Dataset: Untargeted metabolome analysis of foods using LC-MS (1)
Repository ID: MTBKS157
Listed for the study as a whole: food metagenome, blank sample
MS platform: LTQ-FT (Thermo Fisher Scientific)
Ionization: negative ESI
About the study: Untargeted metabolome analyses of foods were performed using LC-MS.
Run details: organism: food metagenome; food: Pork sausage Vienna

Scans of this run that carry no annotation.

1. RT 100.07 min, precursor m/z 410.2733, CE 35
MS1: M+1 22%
m/z	Int.
147.919	17
304.293	3
318.375	21
362.417	100
365.677	1
366.413	2
389.376	1
391.377	32
392.337	17

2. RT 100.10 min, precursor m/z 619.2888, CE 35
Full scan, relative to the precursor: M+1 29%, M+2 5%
m/z	Int.
205.250	1
222.863	4
241.127	20
303.365	100
315.122	43
333.067	2
439.230	42
575.237	2

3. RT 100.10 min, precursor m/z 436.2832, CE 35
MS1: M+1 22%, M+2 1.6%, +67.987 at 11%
m/z	Int.
139.954	5
152.922	2
196.007	100
367.944	1
391.376	2
392.827	2
393.467	6
403.425	1
417.393	8
418.308	1

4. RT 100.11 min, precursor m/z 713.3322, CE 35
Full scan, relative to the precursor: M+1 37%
m/z	Int.
355.109	23
356.257	18
357.240	100
358.252	19
387.330	22
388.386	49
389.364	23
390.394	12
459.333	11
518.736	18
519.469	41
655.932	12
669.334	21
694.759	12

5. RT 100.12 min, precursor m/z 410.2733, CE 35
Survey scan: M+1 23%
m/z	Int.
148.006	16
362.411	100
365.397	1
366.328	4
389.322	3
391.296	37
392.337	12

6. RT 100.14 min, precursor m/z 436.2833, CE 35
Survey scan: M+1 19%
m/z	Int.
140.019	4
152.982	3
196.063	100
239.268	11
368.255	2
375.335	3
391.387	1
392.288	1
393.430	7
417.334	5
418.270	3

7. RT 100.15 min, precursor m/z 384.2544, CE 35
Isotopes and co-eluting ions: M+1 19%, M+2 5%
m/z	Int.
161.129	7
163.877	12
165.016	14
178.053	90
191.961	5
218.139	9
232.250	6
247.234	21
298.285	6
299.351	10
300.350	11
321.359	6
366.282	100
367.302	14

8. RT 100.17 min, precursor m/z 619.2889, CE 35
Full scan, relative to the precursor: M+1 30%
m/z	Int.
205.184	2
223.061	3
241.012	22
259.252	11
297.294	1
303.352	100
315.128	46
333.181	3
439.203	47
457.309	2
575.413	1
583.531	2
600.630	1
604.492	1

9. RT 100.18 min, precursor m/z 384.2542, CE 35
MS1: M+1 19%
m/z	Int.
164.017	8
165.083	17
178.076	98
179.109	8
192.232	8
230.163	10
246.157	7
247.139	28
297.244	12
321.259	7
339.403	8
365.160	7
366.275	100
367.389	9

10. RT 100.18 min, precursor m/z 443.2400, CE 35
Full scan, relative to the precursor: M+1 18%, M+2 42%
m/z	Int.
145.088	21
277.310	7
337.377	13
339.116	10
353.215	35
355.410	12
375.401	7
385.310	6
387.441	100
389.346	24
399.384	12
407.319	15
424.260	7
425.396	38

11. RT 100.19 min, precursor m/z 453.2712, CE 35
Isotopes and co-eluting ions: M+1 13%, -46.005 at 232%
m/z	Int.
200.906	7
391.428	1
393.417	1
407.359	100
409.498	1
417.253	2
435.117	9

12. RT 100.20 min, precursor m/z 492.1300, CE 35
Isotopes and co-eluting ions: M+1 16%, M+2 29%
m/z	Int.
295.308	1
356.192	2
379.292	2
381.317	13
382.335	5
447.419	3
448.423	2
454.255	44
455.387	17
456.205	100
457.294	2
473.396	6
474.372	2
475.362	5

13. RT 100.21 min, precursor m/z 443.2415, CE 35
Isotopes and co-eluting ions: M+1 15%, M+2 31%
m/z	Int.
259.318	7
277.268	9
337.277	11
339.192	6
353.321	32
369.405	15
387.460	100
388.349	19
389.436	29
397.730	7
399.161	11
407.280	23
424.474	18
425.311	23

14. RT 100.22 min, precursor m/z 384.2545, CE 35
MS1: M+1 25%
m/z	Int.
164.131	13
165.108	19
178.058	83
192.026	11
218.247	11
230.232	6
247.142	17
300.347	9
326.258	7
338.114	10
339.370	13
365.315	10
366.311	100
367.356	14

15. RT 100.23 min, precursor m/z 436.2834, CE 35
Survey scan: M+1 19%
m/z	Int.
139.987	4
152.914	1
160.976	1
195.981	100
197.031	8
239.228	13
375.457	1
394.337	1
419.421	6

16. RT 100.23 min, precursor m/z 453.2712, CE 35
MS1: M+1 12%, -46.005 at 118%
m/z	Int.
200.804	4
391.421	1
395.371	2
407.329	100
408.498	1
409.402	2
415.171	1
417.298	2
434.956	6
435.688	4
439.278	2

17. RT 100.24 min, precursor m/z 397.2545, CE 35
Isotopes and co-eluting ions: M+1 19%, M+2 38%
m/z	Int.
189.126	8
325.344	52
329.359	7
338.018	10
339.380	16
343.275	100
351.394	84
353.359	18
355.092	6
361.249	9
369.283	7
379.154	70
381.371	7
382.309	9

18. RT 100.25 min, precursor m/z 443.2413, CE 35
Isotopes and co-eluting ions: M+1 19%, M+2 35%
m/z	Int.
179.019	12
313.308	13
337.266	13
353.256	100
355.304	20
375.284	11
388.480	35
389.371	44
390.418	17
398.952	21
407.345	63
424.294	13
425.272	45
427.358	14

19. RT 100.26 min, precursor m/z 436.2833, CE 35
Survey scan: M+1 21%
m/z	Int.
139.971	4
152.974	3
195.974	100
197.079	5
240.282	3
375.348	3
393.302	10
394.367	2
418.676	3
419.510	5

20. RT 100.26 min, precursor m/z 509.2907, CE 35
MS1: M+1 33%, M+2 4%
m/z	Int.
243.234	5
247.093	30
261.142	31
262.212	3
289.326	3
356.048	5
357.204	16
370.277	7
371.266	15
372.350	3
447.434	3
465.420	3
491.356	100
492.389	19

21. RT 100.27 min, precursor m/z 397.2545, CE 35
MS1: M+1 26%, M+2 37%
m/z	Int.
217.046	4
253.987	4
287.348	5
299.210	4
309.333	3
325.313	92
343.366	100
351.395	90
353.310	38
354.375	7
361.233	30
377.347	8
379.248	43
380.053	7

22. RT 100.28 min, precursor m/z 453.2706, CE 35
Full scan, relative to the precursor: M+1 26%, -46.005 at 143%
m/z	Int.
200.848	3
391.148	2
407.402	100
409.444	1
415.252	2
417.216	1
434.786	5
435.532	5
439.130	2

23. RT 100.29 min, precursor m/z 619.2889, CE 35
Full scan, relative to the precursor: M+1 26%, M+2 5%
m/z	Int.
222.963	5
241.079	30
242.054	1
259.245	11
260.327	3
285.323	1
303.245	100
304.364	19
315.160	45
316.077	3
333.100	2
439.279	55
440.356	9
457.375	2

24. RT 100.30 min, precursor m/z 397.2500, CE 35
m/z	Int.
251.246	7
265.290	3
335.182	4
339.206	7
343.363	100
351.388	55
353.211	30
354.821	3
358.962	10
361.205	13
369.246	3
379.206	32
379.989	7
391.239	5

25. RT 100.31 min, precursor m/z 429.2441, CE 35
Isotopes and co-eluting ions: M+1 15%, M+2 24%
m/z	Int.
164.095	22
263.319	10
265.316	7
281.234	8
320.308	50
325.312	23
341.315	100
355.043	7
357.404	14
364.259	16
367.435	7
383.240	9
385.305	7
411.364	26

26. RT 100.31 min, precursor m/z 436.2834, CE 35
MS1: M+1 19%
m/z	Int.
139.991	4
152.895	2
195.967	100
197.005	6
235.262	1
239.217	10
375.403	3
393.357	9
394.346	1
419.423	7

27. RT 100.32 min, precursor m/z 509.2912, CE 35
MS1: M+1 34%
m/z	Int.
243.217	4
247.162	20
248.238	3
261.218	23
356.320	13
357.225	38
370.363	5
371.341	6
447.356	4
450.691	5
451.472	4
465.367	5
491.321	100
492.464	17

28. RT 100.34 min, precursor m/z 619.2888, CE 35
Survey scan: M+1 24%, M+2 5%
m/z	Int.
223.064	4
241.081	32
242.087	3
259.226	14
260.197	3
303.274	100
304.247	28
315.073	46
316.203	6
333.110	6
439.277	55
440.354	12
558.439	1
601.565	1

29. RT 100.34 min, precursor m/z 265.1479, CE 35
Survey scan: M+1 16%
m/z	Int.
79.932	40
122.988	12
152.939	22
154.991	13
197.077	7
203.136	13
205.082	12
207.144	28
208.963	17
221.193	56
237.300	28
246.198	4
247.038	100
249.150	19

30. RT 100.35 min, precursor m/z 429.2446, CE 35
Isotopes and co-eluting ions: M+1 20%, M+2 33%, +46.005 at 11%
m/z	Int.
263.083	19
323.155	10
325.286	23
339.332	77
341.340	100
343.033	14
355.084	17
357.178	23
364.324	33
365.400	11
384.697	24
410.396	15
411.343	58
413.206	17

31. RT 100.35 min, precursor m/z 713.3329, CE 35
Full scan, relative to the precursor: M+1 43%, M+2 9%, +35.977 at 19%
m/z	Int.
355.399	13
357.265	100
358.255	32
465.354	32
466.324	26
519.363	83
520.421	18
585.447	52
586.415	29
603.393	55
604.458	14
695.452	11
696.382	9
697.854	10

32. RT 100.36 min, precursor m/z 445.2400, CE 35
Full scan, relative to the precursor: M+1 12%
m/z	Int.
180.068	39
337.377	48
353.240	67
354.440	31
355.388	35
381.106	23
387.657	44
388.470	100
389.446	38
401.439	74
407.253	28
408.708	47
409.388	30
427.372	68

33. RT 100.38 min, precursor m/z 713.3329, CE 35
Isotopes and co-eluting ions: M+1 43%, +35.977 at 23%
m/z	Int.
355.097	20
357.214	100
358.182	23
465.336	77
519.403	73
520.422	28
585.472	65
586.522	22
603.417	57
604.457	43
605.568	14
658.010	14
677.732	19
695.438	15

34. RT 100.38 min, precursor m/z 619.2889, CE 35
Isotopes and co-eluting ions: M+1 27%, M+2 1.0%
m/z	Int.
223.116	5
241.016	27
242.052	2
259.298	11
260.291	3
303.281	100
304.353	18
315.101	42
316.156	4
333.071	2
439.324	47
440.356	11
457.294	2
601.648	2

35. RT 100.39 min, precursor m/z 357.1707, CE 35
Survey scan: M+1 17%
m/z	Int.
108.942	5
247.155	100
248.169	1
289.241	2
297.204	1
313.185	5
339.232	24
341.227	4

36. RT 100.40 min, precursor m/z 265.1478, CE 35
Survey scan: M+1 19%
m/z	Int.
79.918	8
169.155	14
183.100	25
203.146	13
207.046	13
209.159	13
218.944	17
221.163	72
223.152	13
237.231	37
238.091	23
246.162	10
247.123	100
265.146	55

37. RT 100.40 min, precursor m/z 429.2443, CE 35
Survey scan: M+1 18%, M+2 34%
m/z	Int.
178.976	10
263.254	10
271.211	10
275.290	18
320.357	93
325.318	12
339.298	100
341.339	92
357.241	14
364.310	16
397.415	8
410.867	10
411.486	32
413.299	11

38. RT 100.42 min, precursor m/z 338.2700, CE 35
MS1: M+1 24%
m/z	Int.
168.975	5
170.154	15
182.974	82
190.013	10
196.978	18
198.195	12
250.159	17
270.172	4
275.263	25
281.240	11
311.277	7
320.286	99
321.238	100
323.232	14

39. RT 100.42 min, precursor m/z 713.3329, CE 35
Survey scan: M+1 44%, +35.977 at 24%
m/z	Int.
355.318	13
356.651	34
357.319	100
358.398	27
465.273	58
466.338	20
519.330	95
520.330	45
585.394	59
586.424	28
603.351	51
604.514	44
668.331	26
669.539	10

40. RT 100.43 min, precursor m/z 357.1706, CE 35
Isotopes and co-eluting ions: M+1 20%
m/z	Int.
109.007	4
247.154	100
248.211	1
289.164	1
313.130	5
338.185	1
339.358	21
341.352	4

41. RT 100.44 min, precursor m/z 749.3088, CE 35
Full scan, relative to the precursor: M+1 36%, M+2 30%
m/z	Int.
495.544	43
496.419	46
633.552	50
661.528	40
675.544	39
688.711	39
702.872	39
703.553	34
712.643	57
713.537	58
730.821	35
731.625	42
733.643	45
734.756	100

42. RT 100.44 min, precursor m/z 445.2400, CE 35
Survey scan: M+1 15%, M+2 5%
m/z	Int.
180.119	37
295.306	22
337.268	22
339.357	38
353.197	58
387.336	24
388.425	100
389.304	29
390.414	25
400.357	41
401.438	25
408.923	55
426.401	30
427.476	87

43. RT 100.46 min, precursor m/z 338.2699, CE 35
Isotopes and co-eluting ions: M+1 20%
m/z	Int.
183.007	22
183.914	3
197.988	4
211.077	2
239.194	3
266.076	1
275.262	2
294.253	100
294.857	3
295.677	6
320.146	25
321.302	8
323.385	5
324.268	3

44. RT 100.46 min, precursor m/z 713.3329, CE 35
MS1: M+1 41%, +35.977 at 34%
m/z	Int.
355.389	11
357.197	100
389.356	9
465.279	30
466.362	12
519.377	77
585.418	58
586.511	13
602.527	11
603.389	60
659.034	22
675.439	10
694.272	9
695.310	19

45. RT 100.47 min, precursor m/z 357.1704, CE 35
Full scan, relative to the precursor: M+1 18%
m/z	Int.
108.998	6
247.142	100
248.124	1
289.199	2
297.156	1
313.364	5
339.266	25
341.268	4

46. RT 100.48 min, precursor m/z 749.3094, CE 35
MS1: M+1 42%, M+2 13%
m/z	Int.
492.125	25
495.439	44
496.489	55
562.563	28
689.762	21
702.722	37
705.571	21
713.067	100
713.802	19
730.716	45
731.807	28
732.558	24
733.730	47
734.658	72

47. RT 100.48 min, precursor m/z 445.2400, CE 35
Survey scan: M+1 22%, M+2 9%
m/z	Int.
211.227	26
275.316	23
337.236	46
353.369	92
355.174	100
356.737	24
388.390	94
389.225	71
390.340	36
401.407	66
407.254	31
409.340	57
426.401	60
427.304	92

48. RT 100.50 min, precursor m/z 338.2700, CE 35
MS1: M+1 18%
m/z	Int.
183.036	11
245.210	1
246.204	2
278.198	1
291.204	2
294.331	100
296.321	2
310.171	1
319.069	12
320.268	30
321.150	11

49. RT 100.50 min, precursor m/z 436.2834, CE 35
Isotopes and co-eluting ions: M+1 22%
m/z	Int.
139.957	2
152.965	4
195.987	100
197.034	1
375.261	2
391.466	1
393.407	6
417.363	5
418.349	3

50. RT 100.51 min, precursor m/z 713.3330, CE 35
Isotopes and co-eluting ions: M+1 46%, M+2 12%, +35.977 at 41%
m/z	Int.
355.121	8
357.278	40
388.463	10
465.233	30
519.264	100
585.425	38
586.570	9
602.361	9
603.405	17
657.224	12
669.001	10
676.323	8
694.536	10
696.741	14

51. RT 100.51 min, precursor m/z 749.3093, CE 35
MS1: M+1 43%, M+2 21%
m/z	Int.
339.190	15
495.316	72
496.387	50
594.348	34
686.807	29
703.051	15
704.831	42
712.681	19
713.547	47
730.494	27
731.586	78
732.622	33
733.577	29
734.559	100

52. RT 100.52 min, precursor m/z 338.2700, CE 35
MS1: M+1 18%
m/z	Int.
183.060	14
184.076	2
244.994	2
271.237	22
277.329	3
285.121	4
294.328	43
295.338	22
297.210	2
303.154	3
311.335	3
320.307	7
321.253	100
323.228	11

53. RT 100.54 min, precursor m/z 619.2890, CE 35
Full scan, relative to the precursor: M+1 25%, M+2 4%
m/z	Int.
205.155	1
223.068	2
241.094	16
259.302	10
303.343	100
315.061	45
333.137	2
436.488	2
439.232	49
457.315	2
582.693	2
583.310	1
601.342	1

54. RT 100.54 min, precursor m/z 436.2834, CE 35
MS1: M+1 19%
m/z	Int.
139.985	4
152.892	1
195.957	100
239.259	13
393.220	7
417.439	8
421.259	1

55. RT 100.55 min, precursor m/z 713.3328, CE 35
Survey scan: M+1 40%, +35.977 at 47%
m/z	Int.
357.372	20
389.843	10
459.330	9
465.264	11
519.307	100
585.446	22
603.290	11
657.289	11
659.438	11
668.575	10
675.913	13
676.715	11
677.525	9
694.456	12

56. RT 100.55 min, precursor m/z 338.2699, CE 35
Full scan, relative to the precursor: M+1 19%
m/z	Int.
155.175	1
183.052	7
265.184	1
267.026	2
268.126	1
271.308	26
285.184	4
294.318	40
295.221	18
296.949	1
303.121	3
311.301	2
321.292	100
323.349	9

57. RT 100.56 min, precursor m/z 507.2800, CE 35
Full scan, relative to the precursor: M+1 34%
m/z	Int.
233.218	2
247.136	6
259.266	3
356.163	25
357.334	12
423.276	2
445.450	1
449.289	100
463.487	2
489.373	20

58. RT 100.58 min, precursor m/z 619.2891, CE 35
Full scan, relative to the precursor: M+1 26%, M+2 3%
m/z	Int.
223.042	6
241.064	47
259.203	13
315.111	75
439.289	100
457.312	4
515.597	3
556.591	3
565.459	4
575.473	4
582.319	3
583.349	9
600.593	4
601.480	3

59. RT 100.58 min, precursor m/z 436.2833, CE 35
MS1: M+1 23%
m/z	Int.
139.951	4
152.941	2
165.938	1
196.086	100
239.219	15
375.268	1
391.412	1
392.739	1
393.376	9
417.329	3
418.513	2

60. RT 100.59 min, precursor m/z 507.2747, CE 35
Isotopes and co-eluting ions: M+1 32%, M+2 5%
m/z	Int.
247.205	4
259.222	4
285.066	1
355.015	1
356.300	13
357.229	9
371.305	1
423.341	2
449.333	100
463.368	1
471.391	1
489.342	23

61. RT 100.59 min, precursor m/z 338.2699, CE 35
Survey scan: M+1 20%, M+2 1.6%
m/z	Int.
129.115	2
156.172	2
170.099	2
182.975	16
267.202	1
271.216	19
277.251	1
285.139	11
294.350	24
295.321	18
303.241	3
311.294	2
321.245	100
323.250	14

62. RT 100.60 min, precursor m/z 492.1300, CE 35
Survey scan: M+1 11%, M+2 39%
m/z	Int.
381.310	10
382.408	2
421.283	3
433.519	1
448.414	1
454.207	52
455.345	31
456.209	100
473.431	6
474.410	3
475.363	2

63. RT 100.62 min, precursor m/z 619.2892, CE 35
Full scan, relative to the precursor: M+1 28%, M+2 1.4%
m/z	Int.
205.142	1
223.040	3
241.070	22
247.038	2
259.248	8
303.367	100
315.083	38
333.271	3
436.056	2
439.292	40
457.328	2
547.312	1
574.585	2
582.664	2

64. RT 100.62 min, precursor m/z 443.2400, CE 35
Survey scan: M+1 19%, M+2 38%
m/z	Int.
241.304	10
277.254	9
335.260	12
337.342	14
339.069	9
353.339	43
355.403	11
371.451	10
387.366	100
389.400	12
399.327	25
407.403	50
424.273	10
425.330	35

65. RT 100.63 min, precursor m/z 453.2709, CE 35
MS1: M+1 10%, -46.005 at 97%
m/z	Int.
200.883	1
407.341	100
408.451	1
434.410	2
435.205	6

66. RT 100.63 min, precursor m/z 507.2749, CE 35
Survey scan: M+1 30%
m/z	Int.
241.166	1
247.242	5
259.178	3
356.240	9
357.312	8
371.271	2
423.187	3
449.325	100
463.229	3
489.289	25

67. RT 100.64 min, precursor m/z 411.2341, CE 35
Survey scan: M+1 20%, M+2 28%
m/z	Int.
126.992	17
145.055	20
263.278	7
283.321	8
327.392	14
339.257	54
349.378	27
357.291	31
367.347	100
390.270	7
391.241	6
392.437	72
393.424	94
395.266	10

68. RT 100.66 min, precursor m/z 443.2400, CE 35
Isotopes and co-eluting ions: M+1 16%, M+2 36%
m/z	Int.
253.245	11
311.246	6
335.350	8
337.415	9
339.125	8
353.410	31
355.319	8
381.327	17
387.434	100
389.419	19
399.402	35
407.380	52
424.323	16
425.361	29

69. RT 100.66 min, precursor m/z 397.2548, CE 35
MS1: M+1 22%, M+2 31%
m/z	Int.
247.246	35
259.221	6
287.218	25
323.371	8
325.342	69
329.225	30
335.233	21
339.379	28
343.295	100
353.265	26
357.269	14
361.102	10
379.212	50
379.845	5

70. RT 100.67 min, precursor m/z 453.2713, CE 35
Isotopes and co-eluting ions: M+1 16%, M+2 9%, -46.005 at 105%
m/z	Int.
200.833	2
407.367	100
417.291	1
435.090	8

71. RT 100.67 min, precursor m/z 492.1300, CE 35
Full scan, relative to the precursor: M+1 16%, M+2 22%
m/z	Int.
381.379	8
382.361	1
421.361	1
422.167	1
447.445	3
448.348	2
449.403	1
454.189	44
455.359	19
456.230	100
457.370	2
473.368	5
474.313	2
475.401	5

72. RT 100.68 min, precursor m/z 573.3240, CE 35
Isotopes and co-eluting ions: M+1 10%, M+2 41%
m/z	Int.
488.451	2
505.348	2
511.488	1
519.429	100
535.338	1
537.226	1
554.522	1
555.745	2

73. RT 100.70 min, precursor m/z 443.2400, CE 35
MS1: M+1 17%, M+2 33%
m/z	Int.
241.244	12
295.343	11
335.365	49
339.308	12
353.349	59
355.339	20
371.426	17
381.387	21
387.365	100
388.437	18
399.392	37
407.265	63
424.304	13
425.270	46

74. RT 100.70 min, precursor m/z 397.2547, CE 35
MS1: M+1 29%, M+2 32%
m/z	Int.
247.166	14
259.091	10
287.251	33
329.395	14
337.283	7
339.367	23
343.363	88
351.320	21
352.953	11
353.699	8
357.237	10
361.240	7
369.378	12
379.323	100

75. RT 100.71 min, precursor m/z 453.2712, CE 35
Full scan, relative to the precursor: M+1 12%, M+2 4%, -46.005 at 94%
m/z	Int.
200.908	4
407.327	100
435.044	8

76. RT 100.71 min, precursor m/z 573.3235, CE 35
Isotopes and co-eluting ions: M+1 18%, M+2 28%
m/z	Int.
504.344	1
519.532	100
537.148	3
545.393	1
555.333	1

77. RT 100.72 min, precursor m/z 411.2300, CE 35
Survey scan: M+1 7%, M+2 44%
m/z	Int.
127.075	23
144.976	23
281.296	5
327.249	6
339.399	33
343.339	4
349.418	46
357.407	10
365.424	3
367.325	48
390.315	6
391.284	3
392.381	32
393.451	100

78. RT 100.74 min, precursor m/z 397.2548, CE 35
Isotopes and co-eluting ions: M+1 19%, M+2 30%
m/z	Int.
232.948	5
247.244	21
287.191	24
325.377	65
329.142	25
335.380	9
339.297	20
343.348	100
353.116	24
357.329	11
361.342	10
377.384	5
379.332	94
383.464	5

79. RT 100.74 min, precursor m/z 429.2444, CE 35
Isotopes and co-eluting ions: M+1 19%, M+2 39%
m/z	Int.
263.331	13
320.311	77
322.781	10
339.355	66
341.326	100
355.410	21
357.365	21
361.330	11
364.422	20
383.332	9
385.171	42
410.684	13
411.364	49
413.465	20

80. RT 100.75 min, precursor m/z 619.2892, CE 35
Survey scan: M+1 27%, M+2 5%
m/z	Int.
241.117	13
259.120	24
303.355	76
304.369	10
314.843	12
316.169	18
332.850	12
439.364	100
440.310	10
561.347	3
565.596	18
575.693	12
576.481	21

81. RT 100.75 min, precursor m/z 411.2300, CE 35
m/z	Int.
126.997	32
145.058	32
327.374	8
339.265	29
341.410	3
352.415	3
357.368	10
366.186	4
367.398	63
377.447	4
390.257	4
391.372	3
392.424	22
393.392	100

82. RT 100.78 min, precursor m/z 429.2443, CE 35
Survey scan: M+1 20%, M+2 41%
m/z	Int.
263.119	10
320.392	59
321.305	19
337.341	13
339.394	88
341.347	100
355.247	13
364.343	25
382.835	9
384.311	11
385.380	26
393.284	10
401.218	12
411.266	45

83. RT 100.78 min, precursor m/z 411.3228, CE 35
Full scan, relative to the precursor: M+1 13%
m/z	Int.
126.942	20
128.027	2
145.038	17
339.325	33
341.416	4
351.068	2
353.169	3
357.346	10
365.160	2
367.416	39
391.386	2
393.343	100
394.384	2
396.275	2

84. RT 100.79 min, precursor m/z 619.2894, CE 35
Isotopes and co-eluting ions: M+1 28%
m/z	Int.
223.071	3
241.029	27
241.915	3
259.251	10
303.294	100
304.327	21
315.125	45
316.113	5
333.129	3
439.242	51
440.313	11
576.580	2
583.479	2
601.456	2

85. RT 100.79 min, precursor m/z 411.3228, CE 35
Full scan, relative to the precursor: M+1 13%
m/z	Int.
127.009	22
128.014	34
145.073	14
146.063	3
318.283	1
340.353	6
350.418	12
358.339	2
366.185	1
367.361	15
368.396	42
393.410	44
394.361	100

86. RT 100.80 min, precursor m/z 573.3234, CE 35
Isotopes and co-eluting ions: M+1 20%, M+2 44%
m/z	Int.
489.439	1
519.489	100
537.417	1
555.466	1

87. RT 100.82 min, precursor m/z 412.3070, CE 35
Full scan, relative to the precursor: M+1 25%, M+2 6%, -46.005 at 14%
m/z	Int.
126.913	12
127.960	29
144.974	11
283.278	100
340.321	4
349.385	15
353.191	1
358.225	1
367.433	12
368.415	43
370.026	1
393.412	39
394.334	83

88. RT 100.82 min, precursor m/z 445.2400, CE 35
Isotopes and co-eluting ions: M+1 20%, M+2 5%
m/z	Int.
337.348	41
370.446	46
381.022	39
388.375	100
389.270	77
391.170	40
399.396	38
401.079	31
401.721	49
408.127	30
409.366	30
417.412	35
427.374	74
428.952	44

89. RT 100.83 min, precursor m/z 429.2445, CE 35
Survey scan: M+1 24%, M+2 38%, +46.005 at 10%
m/z	Int.
263.126	12
320.366	59
321.394	47
323.314	15
325.220	26
339.271	82
341.328	100
343.392	17
357.382	32
364.334	14
371.222	14
385.246	11
393.187	21
411.165	60

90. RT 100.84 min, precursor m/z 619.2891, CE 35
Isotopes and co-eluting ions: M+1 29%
m/z	Int.
222.934	5
241.050	32
259.241	11
260.211	4
303.294	100
304.367	21
315.079	42
316.096	2
333.212	3
439.222	41
440.333	7
576.457	2
583.493	2
601.502	2

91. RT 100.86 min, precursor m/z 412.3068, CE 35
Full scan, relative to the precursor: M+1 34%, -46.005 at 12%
m/z	Int.
126.900	6
127.923	22
145.075	5
283.321	100
340.328	4
358.292	1
367.391	5
368.362	34
376.293	1
392.304	1
393.343	19
394.372	63
395.192	1
